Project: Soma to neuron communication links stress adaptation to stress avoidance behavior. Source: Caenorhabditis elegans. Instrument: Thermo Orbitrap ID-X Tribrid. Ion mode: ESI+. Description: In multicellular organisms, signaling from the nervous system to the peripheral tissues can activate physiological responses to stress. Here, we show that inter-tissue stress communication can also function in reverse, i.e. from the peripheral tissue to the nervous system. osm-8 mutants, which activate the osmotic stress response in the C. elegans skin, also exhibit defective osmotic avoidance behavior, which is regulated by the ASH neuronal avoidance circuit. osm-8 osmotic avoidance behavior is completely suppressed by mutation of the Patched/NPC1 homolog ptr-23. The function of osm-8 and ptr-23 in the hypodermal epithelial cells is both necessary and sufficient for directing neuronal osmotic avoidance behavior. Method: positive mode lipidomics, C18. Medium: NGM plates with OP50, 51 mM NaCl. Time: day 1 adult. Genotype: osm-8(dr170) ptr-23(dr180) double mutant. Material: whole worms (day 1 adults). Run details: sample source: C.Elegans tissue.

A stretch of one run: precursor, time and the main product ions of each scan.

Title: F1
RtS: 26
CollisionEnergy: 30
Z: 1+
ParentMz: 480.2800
m_z: [53.4687, 323.4944, 111.2950, 264.9350, 100.4364, 372.2756, 116.4754]
rel: [100, 94, 91, 91, 89, 89, 84]

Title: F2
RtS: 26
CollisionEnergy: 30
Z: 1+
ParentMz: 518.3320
m_z: [111.0441, 59.0602, 375.0374, 88.1121, 74.0160, 103.0254, 227.1798]
rel: [100, 84, 82, 81, 74, 73, 67]

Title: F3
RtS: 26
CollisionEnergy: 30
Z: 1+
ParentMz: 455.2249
m_z: [434.9274, 211.8627, 145.0751, 244.8882, 436.5293]
rel: [100, 90, 86, 82, 76]

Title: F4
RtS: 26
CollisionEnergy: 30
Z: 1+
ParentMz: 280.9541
m_z: [104.9920, 193.0856, 122.9616, 197.1810, 140.9426]
rel: [100, 15, 14, 12, 11]

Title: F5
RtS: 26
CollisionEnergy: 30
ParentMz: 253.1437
m_z: [253.1408, 123.0805, 121.1020, 152.9586, 238.9373]
rel: [100, 99, 97, 78, 74]

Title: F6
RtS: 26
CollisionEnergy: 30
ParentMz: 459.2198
m_z: [59.0602, 216.0431, 137.0559, 110.8665]
rel: [100, 63, 61, 56]

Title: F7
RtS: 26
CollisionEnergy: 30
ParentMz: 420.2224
m_z: [97.0648, 88.1120, 61.0371, 140.2505, 124.6204]
rel: [100, 69, 61, 58, 55]

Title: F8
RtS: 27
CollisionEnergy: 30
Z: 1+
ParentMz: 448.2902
m_z: [88.1121, 97.0650, 63.4870, 71.4389, 129.5608, 86.9893]
rel: [100, 32, 26, 25, 23, 21]

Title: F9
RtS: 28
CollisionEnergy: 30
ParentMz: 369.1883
m_z: [369.1896, 209.0792, 70.4490, 237.5854]
rel: [100, 85, 48, 46]

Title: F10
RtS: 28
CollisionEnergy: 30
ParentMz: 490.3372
m_z: [88.1118, 319.2213, 255.4075, 70.3526, 131.3020, 90.4069, 105.7509]
rel: [100, 39, 32, 30, 29, 29, 29]

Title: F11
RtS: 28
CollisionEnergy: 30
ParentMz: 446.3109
m_z: [88.1120, 147.3776, 184.4690, 366.8012, 264.4858]
rel: [100, 26, 26, 25, 23]

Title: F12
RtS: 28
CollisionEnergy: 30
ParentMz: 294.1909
m_z: [123.0798, 73.4044, 204.6633, 212.0466, 131.2346, 74.4789]
rel: [100, 83, 76, 75, 73, 67]

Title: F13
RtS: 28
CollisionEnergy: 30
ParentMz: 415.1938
m_z: [88.1120, 119.0853, 275.5576, 86.3669, 232.4649, 127.3185]
rel: [100, 98, 64, 58, 57, 56]

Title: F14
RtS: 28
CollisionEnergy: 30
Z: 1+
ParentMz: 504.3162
m_z: [88.1117, 221.9565, 495.2157, 446.6670, 136.8884, 365.6641, 342.3349]
rel: [100, 42, 40, 38, 37, 37, 34]

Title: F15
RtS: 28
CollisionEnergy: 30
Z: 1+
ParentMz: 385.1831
m_z: [88.1118, 123.0420, 137.0570, 97.0648, 51.0171]
rel: [100, 91, 83, 72, 65]

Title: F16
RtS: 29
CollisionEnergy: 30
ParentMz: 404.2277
m_z: [88.1119, 97.0639, 311.7085, 230.3611]
rel: [100, 42, 37, 30]

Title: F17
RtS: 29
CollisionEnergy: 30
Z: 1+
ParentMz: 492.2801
m_z: [59.0604, 88.1119, 106.0290, 437.1122, 457.5377]
rel: [100, 100, 75, 69, 69]

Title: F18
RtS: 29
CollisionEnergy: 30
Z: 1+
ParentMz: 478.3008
m_z: [97.0647, 99.0440, 83.5586, 160.5196, 59.7126, 98.5167, 199.3894]
rel: [100, 69, 68, 57, 55, 53, 51]

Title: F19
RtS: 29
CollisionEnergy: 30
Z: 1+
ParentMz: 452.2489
m_z: [71.1910, 53.9493]
rel: [100, 84]

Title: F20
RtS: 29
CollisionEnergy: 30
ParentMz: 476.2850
m_z: [88.1122, 169.0860, 102.1272, 67.8842, 55.9377, 448.4765, 54.9052, 92.0431]
rel: [100, 63, 58, 52, 51, 48, 47, 47]

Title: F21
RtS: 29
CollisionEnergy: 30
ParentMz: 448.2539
m_z: [88.1119, 97.0644, 55.9464, 151.3706, 244.5155, 51.2277, 199.5345]
rel: [100, 32, 21, 18, 18, 18, 16]

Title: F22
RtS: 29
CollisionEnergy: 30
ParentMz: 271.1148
m_z: [113.0599, 123.0797, 237.2481, 190.2239]
rel: [100, 96, 77, 67]

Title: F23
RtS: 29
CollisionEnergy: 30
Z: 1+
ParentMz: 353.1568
m_z: [353.1528, 123.0804, 80.0171, 276.1651]
rel: [100, 66, 58, 53]

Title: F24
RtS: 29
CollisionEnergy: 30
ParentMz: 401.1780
m_z: [59.0604, 88.1117, 137.3941, 266.6711, 103.7344, 98.8431]
rel: [100, 85, 79, 78, 76, 76]

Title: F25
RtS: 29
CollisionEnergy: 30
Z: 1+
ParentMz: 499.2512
m_z: [123.0419, 116.0965, 61.0157, 194.2263]
rel: [100, 70, 69, 66]

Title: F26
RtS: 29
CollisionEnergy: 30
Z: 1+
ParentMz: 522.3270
m_z: [88.1121, 97.0647, 486.4174, 85.0210]
rel: [100, 96, 88, 76]

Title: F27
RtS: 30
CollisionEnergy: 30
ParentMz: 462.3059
m_z: [88.1122, 113.0595, 99.0440, 101.0594, 121.1009]
rel: [100, 45, 39, 38, 38]

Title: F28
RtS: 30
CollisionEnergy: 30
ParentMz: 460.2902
m_z: [88.1117, 102.1277, 210.2824, 149.5388, 125.4304, 81.6088, 56.7106, 69.3836]
rel: [100, 60, 58, 53, 45, 45, 42, 39]

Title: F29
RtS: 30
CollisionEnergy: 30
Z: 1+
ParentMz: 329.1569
m_z: [329.1555, 108.9905, 59.0605, 74.7977]
rel: [100, 60, 56, 49]

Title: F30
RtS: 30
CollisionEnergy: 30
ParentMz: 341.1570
m_z: [341.1546, 72.1040, 158.0970, 50.0288, 315.2869, 70.0018]
rel: [100, 82, 64, 60, 60, 57]
